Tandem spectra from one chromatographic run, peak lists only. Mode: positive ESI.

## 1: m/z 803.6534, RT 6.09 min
691.3732 12
391.1466 12
356.9177 12
284.8717 11
223.1041 12
199.1663 11
186.0830 11
184.0721 100
167.0973 18
140.0675 11

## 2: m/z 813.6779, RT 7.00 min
633.5832 7
552.5350 7
292.1170 7
277.1809 7
186.0776 11
185.0745 15
184.0732 100
183.0961 6
111.1201 6
105.0714 6

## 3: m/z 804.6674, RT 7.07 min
740.6736 9
510.5931 10
347.1503 9
341.1580 8
265.2693 12
264.2694 13
262.9172 9
185.0749 11
184.0739 100
86.0978 9

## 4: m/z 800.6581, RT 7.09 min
662.6094 6
661.6226 10
659.6150 9
620.5903 9
602.5885 13
503.2931 7
264.2658 16
263.2039 9
249.1836 7
184.0726 100

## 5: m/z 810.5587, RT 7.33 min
810.5564 11
627.5315 12
369.7655 8
366.1508 9
336.2686 9
185.0768 9
184.0736 100
177.1189 9
175.0972 8
62.0482 12

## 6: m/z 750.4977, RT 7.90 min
613.5569 10
421.2873 13
385.2778 10
363.2828 10
361.2735 14
310.3372 10
265.2748 10
186.0743 10
185.0766 12
184.0730 100

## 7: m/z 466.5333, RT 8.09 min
466.5322 100
293.1099 12
184.0720 12
168.1164 13
136.9305 11
125.0020 16
123.1157 11
120.0776 12
102.0935 14
98.9823 16

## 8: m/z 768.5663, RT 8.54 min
710.4920 10
629.5480 10
628.5418 19
627.5317 47
626.5219 11
625.5251 14
433.7298 11
204.0888 13
184.0728 100
95.0849 10

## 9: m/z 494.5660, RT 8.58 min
494.5667 100
478.5694 13
305.2775 13
251.1724 15
137.1097 12
133.0808 12
131.0610 13
109.1025 27
97.1006 14
83.0831 13

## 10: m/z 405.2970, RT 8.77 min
405.2939 15
403.3879 14
264.2646 21
225.9157 15
205.1608 15
196.1231 14
184.0730 100
124.9999 25
109.1030 15
105.0734 16

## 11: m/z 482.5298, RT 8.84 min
482.5308 100
480.5467 27
465.5282 15
464.5181 25
463.1404 11
309.1338 12
258.2935 23
255.2835 11
226.2553 13
135.1150 11

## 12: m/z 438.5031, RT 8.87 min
438.5028 100
421.3134 12
413.3018 12
301.2066 13
214.2594 12
206.1698 14
185.1324 12
139.0741 14
119.0842 11
106.0844 14

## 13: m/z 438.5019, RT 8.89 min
438.5029 100
349.0825 15
326.1880 14
242.2818 17
189.1680 13
186.2159 16
183.0343 16
144.0830 15
95.0839 14
85.1016 15

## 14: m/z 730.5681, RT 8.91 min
591.5588 7
591.5446 10
589.5450 9
587.5362 7
340.2915 7
339.2884 19
338.2793 15
337.2729 35
307.3061 6
184.0736 100

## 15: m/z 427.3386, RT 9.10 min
427.3380 100
369.1500 16
325.3264 17
324.3255 32
269.0665 17
237.1144 18
184.0735 16
161.1308 18
109.1029 15
100.0887 16

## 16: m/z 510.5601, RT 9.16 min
510.5610 100
508.5833 10
492.5502 16
327.2984 10
283.3237 10
282.3167 13
255.2850 11
254.2844 16
222.1906 10
153.0570 10

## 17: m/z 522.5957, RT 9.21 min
522.5978 100
429.2869 5
270.3132 5
207.2188 5
193.0425 5
172.0908 5
109.1010 5
107.0880 6
85.0662 5
54.0195 5

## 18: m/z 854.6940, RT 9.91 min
854.6918 17
852.6827 9
839.7224 9
838.7029 12
794.6109 9
676.6494 9
658.6514 10
292.2933 9
185.0726 12
184.0735 100

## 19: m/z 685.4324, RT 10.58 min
685.4350 100
683.6066 12
683.4394 13
460.7267 14
391.3152 14
363.2845 12
353.2726 13
337.2657 13
337.2000 11
268.2618 14

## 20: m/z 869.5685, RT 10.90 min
210.1136 7
209.1504 7
209.1048 12
208.1101 17
207.1242 100
204.1176 7
184.0730 8
166.0990 13
165.1125 8
104.0571 7

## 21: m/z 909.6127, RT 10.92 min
249.1339 12
248.1724 17
247.1663 100
247.1328 7
247.0951 6
245.1377 9
245.1009 6
242.1427 5
168.1757 6
124.0853 29

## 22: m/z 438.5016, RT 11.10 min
438.5038 100
436.4450 6
379.1583 7
186.2238 7
184.2025 6
156.0419 8
130.1598 7
125.0888 6
99.0415 8
86.0995 8

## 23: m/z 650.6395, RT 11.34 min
648.6452 12
648.4628 26
647.4545 22
632.6340 10
614.6273 14
282.2809 16
266.2773 12
265.2704 11
264.2693 100
252.2651 19

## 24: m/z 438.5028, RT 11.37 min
438.5021 100
436.0547 14
297.1150 11
286.3124 12
284.1336 13
242.2104 11
215.1155 11
214.2505 10
149.0915 11
111.0780 13

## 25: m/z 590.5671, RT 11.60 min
590.5621 67
587.5391 27
325.3185 71
310.3308 18
309.3032 33
308.2921 100
307.3134 59
227.1324 18
125.1377 22
124.0881 19

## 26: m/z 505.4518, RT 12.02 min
503.3918 74
502.3993 64
457.4010 65
284.2952 100
254.2457 68
251.1112 67
247.2079 71
163.1511 67
132.9292 69
118.1016 91

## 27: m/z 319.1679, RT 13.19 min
319.1675 100
302.1393 18
278.1464 15
273.2340 14
237.1132 19
219.1804 14
213.1108 33
175.1160 13
150.1008 19
109.0990 15

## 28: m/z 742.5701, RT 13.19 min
742.5676 11
740.5323 10
683.4933 16
605.5521 31
604.5412 9
603.5367 19
537.5270 15
184.0739 100
164.0385 6
120.9666 6

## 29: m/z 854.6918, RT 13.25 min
854.6979 27
794.5959 37
670.6198 11
645.6133 12
603.5227 13
578.5345 11
577.5159 33
575.5068 20
204.0891 16
184.0737 100

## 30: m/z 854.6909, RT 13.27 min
852.6664 22
851.6570 23
794.6013 16
648.6245 16
580.5301 15
579.5339 19
577.5189 31
575.5012 15
186.0727 16
184.0738 100

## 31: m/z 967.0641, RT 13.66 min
924.0134 11
923.0056 28
922.0085 100
870.9041 12
801.0435 11
769.1310 11
715.2996 10
364.9306 12
294.9535 14
266.9091 10

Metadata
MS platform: maXis
Run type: blank
Dataset: WinCF pH Experiments
MassIVE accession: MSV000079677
